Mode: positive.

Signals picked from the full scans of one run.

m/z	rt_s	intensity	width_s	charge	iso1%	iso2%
500.238	671	1.0e1	9	-	-	-
596.253	672	8.1e0	2	-	-	-
523.242	673	2.2e1	4	-	-	-
223.985	674	1.0e1	4	-	-	-
579.233	674	4.9e1	7	-	-	-
101.076	674	8.8e0	5	-	-	-
101.511	674	6.1e0	5	-	-	-
130.967	675	2.1e1	3	-	-	-
633.155	675	1.4e1	9	-	-	-
346.230	676	7.1e0	5	-	-	-
112.520	676	1.6e1	24	-	-	-
128.954	677	2.8e1	10	-	-	-
141.961	677	3.7e1	7	-	-	-
139.019	677	5.1e0	3	-	-	-
505.213	678	2.4e1	5	-	-	-
500.223	678	1.0e1	3	-	-	-
143.959	679	1.6e1	7	-	-	-
101.075	679	1.0e1	4	-	-	-
140.996	680	1.3e1	6	-	-	-
169.974	680	1.0e1	7	-	-	-
335.139	680	6.1e0	5	-	-	-
130.014	681	7.1e0	3	-	-	-
527.208	681	4.1e1	4	-	-	-
111.522	681	2.8e1	5	-	-	-
542.289	681	1.8e1	6	-	-	-
241.882	681	1.4e1	3	-	-	-
100.013	681	8.9e0	9	-	-	-
128.959	682	2.8e1	6	-	-	-
334.233	682	2.6e1	7	-	-	-
117.968	682	7.1e0	4	-	-	-
487.214	683	3.7e1	13	-	-	-
337.255	683	2.9e1	7	-	-	-
130.971	683	2.4e1	11	-	-	-
113.018	683	1.7e1	14	-	-	-
139.992	684	3.2e1	9	-	-	-
507.221	684	2.2e1	6	-	-	-
469.210	684	2.1e1	4	-	-	-
497.269	684	2.1e1	10	-	-	-
165.982	684	1.2e1	7	-	-	-
505.218	684	3.3e1	8	-	-	-
184.986	684	1.6e1	4	-	-	-
633.154	684	1.4e1	2	-	-	-
560.146	684	8.1e0	5	-	-	-
100.964	684	5.1e0	2	-	-	-
479.258	685	5.0e1	5	-	-	-
635.139	685	1.5e1	4	-	-	-
145.953	685	1.1e1	5	-	-	-
143.967	686	2.0e1	3	-	-	-
114.964	686	6.7e0	3	-	-	-
261.209	687	2.7e1	4	-	-	-
165.990	687	1.2e1	4	-	-	-
130.967	687	2.1e1	7	-	-	-
262.212	687	1.1e1	6	-	-	-
275.180	687	5.1e0	4	-	-	-
158.964	688	5.1e1	5	-	-	-
261.215	688	3.7e1	6	1	22	-
532.310	689	2.5e1	3	-	-	-
101.075	689	1.1e1	3	-	-	-
143.962	689	2.6e1	13	-	-	-
243.201	689	9.7e0	6	-	-	-
243.882	690	1.0e1	3	-	-	-
100.016	691	7.1e0	6	-	-	-
581.239	691	5.1e0	7	-	-	-
619.230	691	1.8e1	8	-	-	-
241.880	691	9.1e0	2	-	-	-
100.512	692	3.6e1	30	-	-	-
579.234	692	5.0e1	10	-	-	-
157.998	692	1.3e1	6	-	-	-
149.022	692	5.1e0	5	-	-	-
337.250	693	3.5e1	5	-	-	-
479.279	693	1.9e1	6	-	-	-
538.272	693	2.6e1	8	-	-	-
601.219	693	1.4e1	6	-	-	-
521.307	694	4.9e1	6	-	-	-
617.180	694	6.1e0	5	-	-	-
597.254	694	1.8e1	7	-	-	-
101.513	694	8.1e0	4	-	-	-
337.262	695	3.2e1	11	-	-	-
497.272	695	2.7e1	4	-	-	-
113.020	695	1.6e1	6	-	-	-
561.232	695	1.1e1	2	-	-	-
184.984	695	2.6e1	5	-	-	-
102.034	695	5.6e0	5	-	-	-
115.970	696	2.1e1	7	-	-	-
241.882	696	1.6e1	4	-	-	-
636.163	696	5.1e0	4	-	-	-
186.962	697	3.5e1	4	-	-	-
532.312	697	1.9e1	3	-	-	-
112.965	697	8.9e0	6	-	-	-
117.958	697	9.2e0	3	-	-	-
479.260	698	2.1e1	4	-	-	-
101.076	698	9.1e0	8	-	-	-
128.953	699	2.3e1	14	-	-	-
158.002	699	1.4e1	5	-	-	-
100.016	699	1.1e1	4	-	-	-
569.197	699	8.0e0	5	-	-	-
114.015	700	6.1e0	7	-	-	-
112.971	701	6.3e0	4	-	-	-
521.305	702	3.7e1	5	-	-	-
110.021	702	3.4e1	63	-	-	-
